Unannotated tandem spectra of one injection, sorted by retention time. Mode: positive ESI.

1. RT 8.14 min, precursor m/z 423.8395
mz,intensity
326.244,100
213.160,55
142.086,53
114.090,49
185.165,49
408.358,42
423.843,20
327.247,18
309.289,13
409.362,12

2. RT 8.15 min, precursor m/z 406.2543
mz,intensity
114.091,100
142.086,60
380.327,53
185.164,39
281.259,32
213.159,29
360.254,28
326.244,22
328.226,16
381.330,15

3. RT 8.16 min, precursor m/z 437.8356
mz,intensity
114.090,100
142.084,85
213.160,74
320.259,73
326.244,61
312.193,45
211.143,38
348.271,35
185.164,31
199.143,26

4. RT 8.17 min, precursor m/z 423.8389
mz,intensity
326.244,100
142.086,52
213.160,45
114.090,40
185.165,36
408.358,33
423.843,25
327.247,16
317.767,13
409.362,10

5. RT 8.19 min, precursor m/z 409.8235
mz,intensity
326.243,100
142.085,67
213.160,50
380.326,50
185.166,34
114.091,32
406.263,15
327.248,14
281.263,14
360.253,13

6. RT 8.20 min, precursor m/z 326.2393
mz,intensity
134.978,100
256.204,78
96.079,51
288.159,44
153.892,38
221.050,38
152.946,37
96.045,34
193.159,34
302.209,33

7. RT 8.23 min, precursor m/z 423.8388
mz,intensity
326.243,100
142.086,45
213.159,44
114.090,33
185.164,31
408.358,27
423.843,26
327.247,15
317.767,12
309.289,9

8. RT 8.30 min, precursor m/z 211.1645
mz,intensity
99.043,100
111.043,66
113.059,37
195.138,28
123.080,25
95.084,23
97.027,19
95.049,15
97.064,14
127.075,13

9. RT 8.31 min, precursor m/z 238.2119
mz,intensity
238.216,100
222.184,14
110.059,9
196.170,6
138.092,5
152.107,5
124.074,3
96.079,2
236.202,2
223.189,2

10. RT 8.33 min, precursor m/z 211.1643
mz,intensity
99.043,100
111.043,94
195.138,50
113.059,32
97.028,28
95.047,27
95.084,27
123.080,23
107.048,22
107.084,21

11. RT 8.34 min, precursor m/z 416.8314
mz,intensity
326.243,100
394.343,74
213.159,42
142.086,41
185.165,32
114.090,31
295.275,25
327.245,22
395.347,19
416.836,17

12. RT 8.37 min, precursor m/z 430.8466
mz,intensity
326.243,100
142.085,42
422.373,41
213.160,37
185.165,31
114.090,28
323.305,15
327.247,14
423.376,12
430.851,10

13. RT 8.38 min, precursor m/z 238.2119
mz,intensity
222.185,100
110.059,79
196.169,39
138.091,37
152.106,27
124.074,21
236.200,19
208.170,19
112.074,18
223.188,14

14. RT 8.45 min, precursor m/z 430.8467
mz,intensity
326.243,100
422.374,37
213.160,36
185.165,30
142.086,27
114.090,19
327.246,19
430.851,11
324.774,11
323.306,10

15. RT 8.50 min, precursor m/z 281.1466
mz,intensity
220.088,100
192.093,86
191.086,58
203.084,27
204.093,18
202.078,17
193.097,16
221.091,12
205.101,12
219.080,9

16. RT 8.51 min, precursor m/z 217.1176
mz,intensity
159.080,100
191.085,88
155.086,78
111.043,71
115.053,52
131.085,51
217.121,45
116.060,37
117.068,37
145.101,35

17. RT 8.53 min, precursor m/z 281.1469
mz,intensity
192.093,100
220.088,100
191.086,58
203.085,27
221.092,22
202.077,19
205.101,16
204.092,14
193.096,14
115.053,10

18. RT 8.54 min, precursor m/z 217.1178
mz,intensity
129.068,100
117.069,80
191.085,72
192.093,68
115.053,65
155.085,62
105.070,60
159.083,47
131.086,44
156.088,33

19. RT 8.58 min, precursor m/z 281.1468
mz,intensity
220.089,100
192.093,93
191.085,62
203.085,36
221.091,22
202.079,21
193.097,18
205.102,12
235.112,12
219.080,10

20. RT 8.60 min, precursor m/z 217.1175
mz,intensity
159.081,100
115.053,87
191.087,87
217.121,85
155.084,80
105.068,77
131.085,70
117.069,60
129.068,57
165.071,41

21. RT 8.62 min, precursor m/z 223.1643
mz,intensity
153.090,100
151.074,48
137.058,39
167.107,35
138.066,22
191.086,21
154.093,18
95.048,18
111.043,16
123.078,15

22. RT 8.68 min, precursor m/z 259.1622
mz,intensity
217.122,100
117.069,97
111.043,87
159.080,63
131.085,62
105.069,58
129.069,53
113.059,47
243.138,44
155.085,39

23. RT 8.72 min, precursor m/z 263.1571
mz,intensity
259.169,100
260.173,37
117.069,25
217.122,24
111.043,23
159.080,17
131.085,17
105.069,16
129.069,14
113.059,13

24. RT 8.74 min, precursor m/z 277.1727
mz,intensity
220.088,100
192.094,96
191.085,53
203.086,29
202.078,22
221.091,11
115.053,9
205.100,9
204.091,8
193.097,8

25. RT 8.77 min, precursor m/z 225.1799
mz,intensity
111.043,100
209.153,98
113.059,37
107.084,23
95.084,22
223.169,18
125.059,18
210.156,16
97.063,14
99.043,11

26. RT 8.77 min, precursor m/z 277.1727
mz,intensity
220.088,100
192.093,86
277.177,53
191.086,47
203.085,35
202.078,27
204.093,18
205.100,17
115.053,13
193.098,12

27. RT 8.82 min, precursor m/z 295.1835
mz,intensity
120.080,100
220.089,25
103.053,17
105.070,15
166.087,10
137.059,10
115.054,7
191.082,7
193.159,7
215.105,7

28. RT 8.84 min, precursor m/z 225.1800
mz,intensity
111.043,100
209.153,89
99.043,58
113.059,48
95.084,34
125.059,24
107.085,24
97.027,17
223.169,16
97.064,15

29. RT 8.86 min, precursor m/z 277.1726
mz,intensity
220.089,100
192.093,94
191.086,66
203.084,21
202.078,19
205.102,14
204.092,12
189.069,10
190.076,9
274.189,9

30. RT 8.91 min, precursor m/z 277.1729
mz,intensity
277.177,100
220.088,70
192.094,57
191.086,47
203.085,22
205.103,11
221.091,10
202.077,10
204.093,9
219.081,7

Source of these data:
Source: Photorhabdus or Xenorhabdus
Mass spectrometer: impact
Preparation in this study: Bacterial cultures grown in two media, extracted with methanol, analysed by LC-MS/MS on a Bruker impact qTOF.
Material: bacterial culture extract
Method: Bruker impact qTOF LC-MS/MS
Extract: methanol
Title: PhotoXeno Thai screen
